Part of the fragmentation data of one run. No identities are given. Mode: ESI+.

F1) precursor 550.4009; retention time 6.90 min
s [>30%]: 135.9710 / 184.0723 / 184.8859 / 527.9902 / 528.0224
m [10-30%]: 258.9348 / 373.9732 / 384.7343 / 419.1405 / 434.2743 / 441.8008 / 526.6539 / 528.4819 / 536.9943

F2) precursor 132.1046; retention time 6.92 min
s [>30%]: 86.0991 / 111.0247 / 112.0184 / 114.9624 / 132.1032
w [<10%]: 109.9146

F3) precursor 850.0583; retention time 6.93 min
s [>30%]: 171.0691 / 184.0739 / 627.5886 / 693.3604 / 807.9911 / 830.9044 / 832.5652 / 835.9312
m [10-30%]: 206.0917 / 296.8497 / 401.9303 / 631.8560 / 670.8347 / 738.2249

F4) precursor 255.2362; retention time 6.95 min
s [>30%]: 85.0996 / 144.1394 / 148.9647 / 211.1073 / 215.8990 / 219.2120 / 233.9099 / 237.2208 / 249.9185
m [10-30%]: 212.2346 / 213.0260 / 215.8564 / 231.9156

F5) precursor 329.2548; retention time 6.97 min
s [>30%]: 95.0859 / 106.0413 / 119.0860 / 127.0397 / 133.1026 / 150.1064 / 159.1177 / 163.1473 / 171.0402 / 183.1181 / 193.1242 / 200.1470 / 283.1995 / 311.2356

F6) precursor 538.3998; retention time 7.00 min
s [>30%]: 184.0752
m [10-30%]: 93.0722 / 104.1083 / 195.0802 / 266.0429 / 275.0941 / 282.2921 / 321.8059 / 347.3274 / 354.7366 / 460.6635 / 478.3280 / 491.8948 / 503.3301

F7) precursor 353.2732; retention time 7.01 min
s [>30%]: 184.0768 / 264.2693 / 353.2694
m [10-30%]: 153.0209 / 240.2329 / 253.2402 / 265.2721 / 329.1537 / 331.3105
w [<10%]: 97.1006 / 160.0390 / 214.0271 / 262.2470 / 330.9517

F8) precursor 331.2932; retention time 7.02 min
s [>30%]: 95.0869 / 104.0559 / 216.1855 / 239.2352 / 299.0345 / 313.2747 / 315.2646
m [10-30%]: 125.0208 / 215.1128 / 240.2443 / 247.8784 / 268.1279 / 303.8018 / 314.2717

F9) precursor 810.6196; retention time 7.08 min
s [>30%]: 184.0743
w [<10%]: 146.9860 / 185.0763 / 207.1261 / 260.0979 / 266.2366 / 344.2084 / 383.1855 / 493.2525 / 575.1843 / 627.5302 / 731.8779 / 747.4376 / 808.5838

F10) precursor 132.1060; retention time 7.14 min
s [>30%]: 86.0988 / 101.0134 / 132.1040
m [10-30%]: 91.0544 / 98.0082 / 104.9859 / 112.0181 / 115.9631 / 126.9672
w [<10%]: 105.8508 / 108.8875 / 111.0366 / 114.9636

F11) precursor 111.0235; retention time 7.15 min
s [>30%]: 88.0040 / 97.0100 / 100.0320 / 102.9568 / 106.0153 / 109.0229
m [10-30%]: 91.0224

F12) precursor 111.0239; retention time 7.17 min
s [>30%]: 97.0097 / 99.9476 / 109.0192

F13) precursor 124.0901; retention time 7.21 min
s [>30%]: 124.0877
m [10-30%]: 123.1188 / 124.0383

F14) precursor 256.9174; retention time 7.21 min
s [>30%]: 77.0051 / 118.9700 / 119.0561 / 126.1362 / 203.8714 / 210.8982 / 215.8866 / 217.8923 / 233.8989 / 251.9008 / 256.9166
m [10-30%]: 228.8969 / 243.8991 / 253.9100

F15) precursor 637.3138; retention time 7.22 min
s [>30%]: 337.0214 / 393.0804 / 525.1792 / 581.2419 / 582.2355
m [10-30%]: 338.0258 / 394.1012 / 526.1871 / 552.1314 / 582.2843 / 583.2557
w [<10%]: 163.0094 / 227.0482 / 239.0520

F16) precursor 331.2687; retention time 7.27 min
s [>30%]: 131.0892 / 145.0959 / 149.0983 / 195.1392 / 201.1234 / 201.1636 / 203.1770 / 205.0488 / 247.1688 / 249.1832 / 271.2460 / 288.1408 / 329.1560
m [10-30%]: 147.1146

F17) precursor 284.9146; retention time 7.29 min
s [>30%]: 215.8927 / 261.8990 / 268.2313 / 279.9070 / 282.7469 / 283.2665
m [10-30%]: 199.0019 / 202.8777 / 216.0647 / 221.8699 / 228.8987 / 262.8905 / 265.2494 / 283.2216

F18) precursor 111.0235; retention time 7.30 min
s [>30%]: 97.0109 / 100.0152 / 109.0198 / 111.0214
m [10-30%]: 87.9513 / 98.9793
w [<10%]: 79.0028 / 96.0080 / 101.0973 / 107.9013

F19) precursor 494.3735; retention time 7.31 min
s [>30%]: 322.3495
m [10-30%]: 142.0287 / 151.1504 / 162.9085 / 167.0380 / 251.0544 / 262.2502 / 275.1586 / 279.1986 / 307.1073 / 307.1992 / 340.3528 / 364.1882 / 478.3367

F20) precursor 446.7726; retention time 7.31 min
s [>30%]: 107.0824 / 143.9604 / 174.9872 / 176.9977 / 181.0273 / 229.0317 / 231.0234 / 234.9225 / 240.0484 / 242.0089 / 299.2703 / 347.7810 / 401.1901 / 428.1960

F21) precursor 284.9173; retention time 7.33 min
s [>30%]: 228.8990 / 233.9019 / 261.8929
m [10-30%]: 202.8580 / 215.9006 / 242.1056 / 243.1272 / 243.8851 / 245.8822 / 247.1405 / 265.2110 / 267.1578 / 280.9200 / 283.2607

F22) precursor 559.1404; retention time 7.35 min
s [>30%]: 201.0198 / 223.0592 / 225.0669 / 287.2283 / 337.1705 / 357.0681 / 359.1606 / 372.1103 / 373.0975 / 393.3432 / 403.1620 / 421.1534 / 474.1536 / 478.0765

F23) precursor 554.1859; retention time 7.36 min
s [>30%]: 223.0650 / 299.0629 / 371.1000 / 372.1000
m [10-30%]: 207.0362 / 224.0631 / 225.0463 / 281.0476 / 285.0172 / 297.0820 / 300.0623 / 355.0694 / 373.0897 / 453.9903

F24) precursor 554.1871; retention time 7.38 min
s [>30%]: 175.0151 / 223.0605 / 299.0641 / 357.0816 / 371.1025 / 372.0992 / 391.1884 / 479.7018 / 481.5833
m [10-30%]: 138.0289 / 225.0628 / 355.4263 / 373.1028 / 474.1330

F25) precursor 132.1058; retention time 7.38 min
s [>30%]: 86.0985 / 132.1028
m [10-30%]: 113.0162 / 113.9666
w [<10%]: 126.9639

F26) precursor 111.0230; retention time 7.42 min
s [>30%]: 79.0210 / 84.9938 / 88.0036 / 97.0096 / 98.0099 / 100.0114 / 107.0194 / 109.0182
m [10-30%]: 97.1316 / 106.0164

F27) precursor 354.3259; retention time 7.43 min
s [>30%]: 97.0485 / 101.0457 / 184.0739 / 302.7824 / 311.9344 / 331.3037 / 332.3057
m [10-30%]: 93.0690 / 127.0939 / 140.9730 / 241.1928 / 321.3239 / 335.2097 / 350.3189

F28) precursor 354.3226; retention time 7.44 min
s [>30%]: 147.0829 / 313.2913 / 331.2960 / 332.3133
m [10-30%]: 104.1059 / 185.0809 / 264.2793 / 314.2939 / 324.1429 / 329.1811 / 329.7215 / 333.3148 / 349.3156 / 350.3214

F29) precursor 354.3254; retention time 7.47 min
s [>30%]: 95.0836 / 113.0810 / 131.0953 / 165.1703 / 184.0749 / 184.0960 / 256.8063 / 264.2844 / 293.2577 / 315.2899 / 323.6690 / 330.8328 / 331.3090 / 332.3111

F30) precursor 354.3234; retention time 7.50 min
s [>30%]: 184.0775 / 264.2634 / 310.1230 / 313.2923 / 331.3058 / 332.3176 / 349.3246
m [10-30%]: 117.0743 / 149.1010 / 167.1813 / 185.0771 / 206.1178 / 332.2906 / 333.3002

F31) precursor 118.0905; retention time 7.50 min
s [>30%]: 118.0893
m [10-30%]: 117.9597

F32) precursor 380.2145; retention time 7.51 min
s [>30%]: 151.0085 / 153.0206 / 155.0114 / 157.0346 / 184.0719 / 203.0220 / 227.0598 / 339.1811 / 341.1763 / 357.1924 / 358.1873 / 359.1854
m [10-30%]: 137.1007 / 242.0218

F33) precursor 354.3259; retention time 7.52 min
s [>30%]: 264.2672 / 314.2874 / 331.3058 / 354.3206
m [10-30%]: 112.0733 / 127.0956 / 129.0701 / 133.0871 / 135.0817 / 147.0812 / 295.2643 / 313.2923 / 333.3176 / 350.3111

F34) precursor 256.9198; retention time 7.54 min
s [>30%]: 119.0530 / 233.9021 / 246.0914 / 251.9195
m [10-30%]: 89.0605 / 177.0153 / 194.8622 / 195.1772 / 215.8982 / 216.8874 / 228.8908 / 229.8873 / 243.8838 / 255.2217

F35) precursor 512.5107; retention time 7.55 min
s [>30%]: 88.0765 / 154.0857 / 184.0799 / 256.2639 / 257.2661 / 283.2610 / 283.2850 / 284.8142 / 342.1332 / 353.0832 / 370.8571 / 379.2057 / 478.3316 / 510.8018

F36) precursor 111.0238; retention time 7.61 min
s [>30%]: 88.0096 / 97.0126 / 99.0122 / 100.0152 / 106.0159
m [10-30%]: 98.0139 / 111.0247

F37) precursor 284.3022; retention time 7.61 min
s [>30%]: 284.2979
m [10-30%]: 261.8944
w [<10%]: 102.0919 / 119.0836 / 124.0748 / 135.1203 / 139.1130 / 229.9073 / 233.8984 / 234.8910 / 244.9783 / 265.2463 / 279.8941 / 282.2928

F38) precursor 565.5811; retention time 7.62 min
s [>30%]: 281.2939 / 282.2807 / 283.2822 / 309.3198 / 310.3084 / 327.3379 / 563.3957
m [10-30%]: 178.1182 / 201.0144 / 280.1032 / 300.3082 / 339.1855 / 360.7994 / 546.2887

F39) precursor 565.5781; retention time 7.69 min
s [>30%]: 281.2957 / 282.2786 / 310.3110
m [10-30%]: 117.0890 / 123.0479 / 299.2987 / 299.3170 / 309.3260 / 311.3098 / 327.3442 / 360.1844 / 379.2422
w [<10%]: 226.0872 / 479.3374

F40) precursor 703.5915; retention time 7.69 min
s [>30%]: 184.0743 / 703.5814
m [10-30%]: 701.5588
w [<10%]: 185.0770 / 186.0791 / 299.0623 / 344.9571 / 351.2545 / 354.2702 / 427.9584 / 428.7319 / 430.2686 / 434.2684 / 511.5294

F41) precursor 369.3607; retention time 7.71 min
s [>30%]: 369.3633
m [10-30%]: 109.1036 / 124.8451 / 133.1066 / 138.0650 / 161.1295 / 175.1353 / 179.1788 / 201.1652 / 203.1695 / 215.1727 / 216.1865 / 273.2599 / 295.1569

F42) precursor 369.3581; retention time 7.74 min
s [>30%]: 111.1177 / 167.1866 / 369.3582
m [10-30%]: 145.0147 / 147.1235 / 190.1794 / 203.1815 / 205.9892 / 225.2201 / 325.2730 / 367.1873

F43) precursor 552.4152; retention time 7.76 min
s [>30%]: 184.0739
m [10-30%]: 115.9679 / 183.0674 / 211.9855 / 241.8679 / 355.0657 / 379.7577 / 506.3544 / 527.9884 / 528.9875 / 529.4777 / 537.9824 / 550.3812 / 550.6224

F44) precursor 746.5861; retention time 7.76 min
s [>30%]: 184.0741 / 746.5776
m [10-30%]: 744.5928
w [<10%]: 185.0711 / 273.2630 / 311.1283 / 385.1725 / 435.7740 / 504.3406 / 555.6451 / 572.7328 / 603.5370 / 605.5657 / 730.5289

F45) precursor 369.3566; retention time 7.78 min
s [>30%]: 369.3547
m [10-30%]: 90.9760 / 95.0856 / 140.1500 / 149.1346 / 150.1401 / 161.1300 / 179.1797 / 200.0446 / 219.2094 / 259.2491 / 367.1589 / 367.3329
w [<10%]: 329.9000

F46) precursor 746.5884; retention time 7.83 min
s [>30%]: 184.0726
m [10-30%]: 185.0765 / 744.5875
w [<10%]: 109.1037 / 184.0420 / 211.0272 / 227.9476 / 267.1243 / 268.8841 / 365.2659 / 409.8031 / 421.6646 / 579.0007 / 603.5203

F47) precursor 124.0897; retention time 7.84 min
s [>30%]: 124.0865
m [10-30%]: 124.0410
w [<10%]: 124.3839 / 124.4121

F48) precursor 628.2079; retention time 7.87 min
s [>30%]: 355.0710 / 371.0995 / 372.1015 / 445.1215
m [10-30%]: 167.0595 / 223.0644 / 224.0746 / 225.0442 / 281.0486 / 285.0127 / 286.0039 / 299.0637 / 356.0683 / 373.1153

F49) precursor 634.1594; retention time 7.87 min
s [>30%]: 225.0663 / 227.0400 / 228.0450 / 257.0524 / 277.1613 / 294.1035 / 299.1233 / 357.0724 / 373.1014 / 487.3925 / 523.2148 / 577.1960 / 611.9962 / 632.3066

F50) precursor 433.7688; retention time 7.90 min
s [>30%]: 138.1264 / 163.0182 / 168.9819 / 179.9138 / 195.0069 / 219.0092 / 247.2045 / 249.2049 / 263.0690 / 264.0538 / 273.0392 / 281.1394 / 309.2525 / 335.1573

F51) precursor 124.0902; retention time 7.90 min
s [>30%]: 124.0878
m [10-30%]: 111.1351
w [<10%]: 105.9550

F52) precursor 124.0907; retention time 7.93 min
s [>30%]: 124.0877
m [10-30%]: 123.0956 / 124.0467
w [<10%]: 124.4038 / 124.5348

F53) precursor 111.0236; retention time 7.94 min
s [>30%]: 100.0116 / 109.0205
m [10-30%]: 98.9626

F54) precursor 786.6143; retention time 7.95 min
s [>30%]: 184.0741
m [10-30%]: 786.6050
w [<10%]: 110.0716 / 185.0787 / 186.0923 / 292.9171 / 366.1468 / 600.4903 / 615.9537 / 782.5543 / 783.5789 / 783.6175 / 784.5743 / 784.6052

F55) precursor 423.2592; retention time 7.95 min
s [>30%]: 359.2051 / 377.2195 / 395.2325
m [10-30%]: 158.9940 / 174.9907 / 189.0044 / 191.0231 / 195.0702 / 203.0242 / 379.2190 / 382.2224 / 396.2383 / 400.2411 / 401.2371

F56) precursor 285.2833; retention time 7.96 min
s [>30%]: 285.2791
w [<10%]: 81.0682 / 94.0727 / 123.1201 / 131.1071 / 153.1240 / 177.1636 / 187.1635 / 215.1971 / 215.8839 / 233.9011 / 242.8689 / 261.9031 / 281.8882

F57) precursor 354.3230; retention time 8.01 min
s [>30%]: 331.3036 / 354.3213
m [10-30%]: 101.0598 / 117.0797 / 174.0609 / 184.0735 / 285.2576 / 297.1216 / 309.1168 / 313.2885
w [<10%]: 185.0769 / 256.2619 / 332.2959 / 349.3208

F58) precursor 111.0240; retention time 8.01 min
s [>30%]: 88.0042 / 97.0131
m [10-30%]: 100.0022

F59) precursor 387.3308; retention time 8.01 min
s [>30%]: 107.0955 / 123.0428 / 135.1244 / 137.1031 / 145.0089 / 157.0963 / 190.1690 / 213.0196 / 218.2020 / 239.1698 / 247.1713 / 278.0760 / 319.9074 / 357.7973

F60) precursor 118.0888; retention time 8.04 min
s [>30%]: 118.0878 / 118.1240
m [10-30%]: 117.0642 / 117.9643
w [<10%]: 116.9787

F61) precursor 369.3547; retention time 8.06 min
s [>30%]: 369.3516
m [10-30%]: 95.0866 / 147.0672 / 149.1368 / 165.1645 / 189.1648 / 200.1573 / 259.2011 / 274.2811
w [<10%]: 161.1379 / 184.0698 / 229.2042 / 243.2163 / 259.2366

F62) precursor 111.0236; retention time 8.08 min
s [>30%]: 83.9970 / 88.0870 / 100.0159 / 103.9584 / 106.0174 / 109.0232 / 111.0225

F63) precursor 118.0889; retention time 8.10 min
s [>30%]: 118.0870
m [10-30%]: 118.0322

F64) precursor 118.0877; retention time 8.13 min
s [>30%]: 118.0880
m [10-30%]: 108.5205

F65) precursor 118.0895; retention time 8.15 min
s [>30%]: 118.0874
m [10-30%]: 117.9565

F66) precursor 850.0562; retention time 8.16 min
s [>30%]: 184.0749 / 807.9947
m [10-30%]: 193.1225 / 235.1122 / 266.9900 / 371.1061 / 470.7752 / 506.3416 / 775.5211 / 788.5311 / 832.5709 / 836.6363 / 846.6558 / 847.5099

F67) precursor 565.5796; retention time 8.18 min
s [>30%]: 282.2786 / 310.3077
m [10-30%]: 225.0798 / 251.0823 / 269.0128 / 281.2954 / 300.3077 / 309.3070 / 311.3279 / 381.0188 / 423.8515 / 439.2709 / 537.8569 / 563.1199

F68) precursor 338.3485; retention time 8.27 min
s [>30%]: 110.1223 / 142.1252 / 165.0596 / 207.1343 / 240.2649 / 264.0639 / 267.1274 / 284.2947 / 296.3069 / 309.9045 / 321.3111 / 322.3053

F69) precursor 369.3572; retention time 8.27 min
s [>30%]: 147.1161 / 161.1272 / 193.1436 / 215.1825 / 245.2251 / 257.2019 / 299.2696 / 367.2412
m [10-30%]: 145.0997 / 217.0127 / 243.2096 / 259.2342 / 277.1817 / 367.3372

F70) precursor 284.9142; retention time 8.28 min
s [>30%]: 261.8934 / 263.8964 / 279.9062 / 283.1196
m [10-30%]: 126.9706 / 149.1342 / 169.1619 / 197.1004 / 212.8823 / 221.9226 / 233.8991 / 243.8812 / 244.8803 / 283.2545

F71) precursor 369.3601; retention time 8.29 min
s [>30%]: 105.0696 / 123.1171 / 161.1341 / 165.1595 / 175.1516 / 259.2490 / 287.2708 / 369.3577
m [10-30%]: 148.1170 / 173.1371 / 182.0611 / 215.1689 / 280.1233 / 311.1474

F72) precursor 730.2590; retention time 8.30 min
s [>30%]: 184.0757
w [<10%]: 90.9773 / 184.0340 / 243.2151 / 320.9622 / 340.2895 / 357.0688 / 359.2176 / 360.2264 / 362.2419 / 445.1515 / 687.7123 / 727.5829 / 728.5646

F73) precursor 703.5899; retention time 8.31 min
s [>30%]: 184.0734 / 703.5819
m [10-30%]: 355.0695
w [<10%]: 167.0585 / 185.0764 / 223.0578 / 266.9977 / 281.0564 / 285.0154 / 299.0627 / 359.0303 / 371.1026 / 445.1198 / 446.1142

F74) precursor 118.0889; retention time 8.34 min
s [>30%]: 118.0871 / 118.1223

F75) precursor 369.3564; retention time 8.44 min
s [>30%]: 147.1167 / 369.3519
m [10-30%]: 85.1004 / 149.1296 / 166.9971 / 201.1543 / 240.1173 / 260.0390 / 353.2549
w [<10%]: 97.1051 / 119.0860 / 165.1584 / 189.1599 / 350.2331

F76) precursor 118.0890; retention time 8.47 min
s [>30%]: 118.0883
m [10-30%]: 118.1235
w [<10%]: 118.2912

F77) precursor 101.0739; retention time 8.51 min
s [>30%]: 101.0723
m [10-30%]: 100.1104 / 101.0281

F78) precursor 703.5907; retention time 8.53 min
s [>30%]: 184.0742
w [<10%]: 84.0810 / 104.1075 / 155.0128 / 190.1177 / 285.0137 / 337.2337 / 339.2913 / 342.0203 / 369.3550 / 401.2879 / 429.0854 / 684.3666 / 701.5994

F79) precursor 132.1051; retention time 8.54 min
s [>30%]: 132.1033
m [10-30%]: 86.0959 / 111.0239

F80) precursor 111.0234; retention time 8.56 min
s [>30%]: 99.5119 / 108.5145
m [10-30%]: 97.0013 / 108.5297 / 109.5211
w [<10%]: 99.5691 / 103.6917

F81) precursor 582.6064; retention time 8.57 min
s [>30%]: 282.2796 / 283.2880 / 299.3041 / 537.5335 / 538.5377
m [10-30%]: 281.2655 / 281.2932 / 288.1322
w [<10%]: 101.0716 / 215.1823 / 284.2721 / 299.2572 / 300.3048 / 310.3084

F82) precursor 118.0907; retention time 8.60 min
s [>30%]: 118.0872
m [10-30%]: 118.0597 / 118.1231

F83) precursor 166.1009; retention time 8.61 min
s [>30%]: 166.0987
m [10-30%]: 107.0834 / 120.0785 / 122.8946 / 163.8073

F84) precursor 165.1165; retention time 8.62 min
s [>30%]: 120.0823 / 124.0819
m [10-30%]: 131.0465

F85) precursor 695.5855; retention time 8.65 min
s [>30%]: 161.1328 / 263.1611 / 273.2519 / 321.1345 / 327.2347 / 329.2394 / 369.3656 / 370.3569 / 379.3171 / 383.3324 / 606.7538 / 676.6164 / 692.5914 / 693.5435

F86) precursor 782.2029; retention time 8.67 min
s [>30%]: 184.0733
m [10-30%]: 225.0415 / 285.0035 / 299.0634 / 341.0243 / 356.0728 / 357.0574 / 360.0400 / 371.1062 / 372.1008 / 373.0994 / 374.1012 / 445.1224 / 599.5034

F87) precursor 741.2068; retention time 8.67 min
s [>30%]: 281.0516 / 299.0599 / 503.1037 / 504.1198
m [10-30%]: 168.0571 / 184.0738 / 239.1026 / 286.0094 / 300.0595 / 326.9741 / 359.0420 / 360.0257 / 429.0829 / 430.0921

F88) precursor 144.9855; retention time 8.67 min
s [>30%]: 121.9683 / 144.9817
m [10-30%]: 99.1017 / 118.0690 / 128.0829 / 131.9637
w [<10%]: 85.0408

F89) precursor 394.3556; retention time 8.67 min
s [>30%]: 135.1136 / 149.0421 / 167.0362 / 167.1412 / 174.9935 / 177.0926 / 183.9662 / 223.1236 / 224.0599 / 277.1808 / 322.2486 / 347.8179 / 359.2112 / 373.2445

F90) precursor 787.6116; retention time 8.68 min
s [>30%]: 184.0735
w [<10%]: 105.1112 / 168.0427 / 184.1098 / 185.0911 / 186.0772 / 258.1097 / 717.2648 / 782.5679 / 784.1860 / 784.5941 / 785.1672 / 785.1987 / 785.5783

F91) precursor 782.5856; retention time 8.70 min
s [>30%]: 184.0737
m [10-30%]: 146.9818 / 599.4973
w [<10%]: 106.0600 / 147.0144 / 190.9007 / 203.1770 / 225.0597 / 341.0226 / 359.0226 / 578.5244 / 723.5007 / 724.4864 / 779.5420

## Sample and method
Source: Homo sapiens
Mass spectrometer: maXis
Study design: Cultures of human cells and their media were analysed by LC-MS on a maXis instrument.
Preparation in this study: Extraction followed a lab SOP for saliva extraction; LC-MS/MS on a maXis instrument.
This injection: method: maXis; material: cell culture
Study: Human cell cultures
Accession: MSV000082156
